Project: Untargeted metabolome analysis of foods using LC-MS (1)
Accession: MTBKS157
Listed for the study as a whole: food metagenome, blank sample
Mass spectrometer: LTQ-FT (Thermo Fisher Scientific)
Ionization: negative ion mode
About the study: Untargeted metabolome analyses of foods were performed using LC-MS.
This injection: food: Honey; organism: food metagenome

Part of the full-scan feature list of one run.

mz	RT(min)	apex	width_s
690.486	20.47	2.3e4	16
445.152	20.47	1.9e4	20
789.122	20.47	1.7e4	16
552.391	20.47	1.4e4	11
460.329	20.47	7.9e3	15
607.201	20.50	1.6e4	20
574.077	20.50	8.0e3	37
369.094	20.50	8.0e3	13
424.927	20.54	1.1e4	30
1110.094	20.54	6.9e3	11
255.071	20.58	2.0e4	126
223.045	20.58	1.2e4	13
253.055	20.58	9.5e3	24
309.080	20.58	6.7e3	124
359.116	20.62	3.9e4	179
427.105	20.62	1.0e4	42
460.343	20.62	9.6e3	35
417.121	20.62	8.4e3	110
349.074	20.62	7.2e3	11
415.105	20.62	6.5e3	61
369.094	20.69	8.1e3	20
406.124	20.69	8.0e3	24
954.994	20.69	6.6e3	18
552.428	20.72	1.6e4	17
177.039	20.72	7.4e3	22
424.949	20.76	1.3e4	11
223.044	20.79	1.1e4	31
502.202	20.79	8.8e3	18
369.127	20.83	1.2e4	64
321.080	20.83	7.1e3	55
460.348	20.87	9.9e3	62
690.540	20.91	2.4e4	9
613.815	20.91	2.4e4	20
789.180	20.91	1.7e4	15
552.435	20.91	1.5e4	7
424.953	20.91	1.3e4	20
394.602	20.91	1.3e4	11
180.058	20.91	1.1e4	73
253.055	20.91	8.7e3	11
502.216	20.91	8.7e3	9
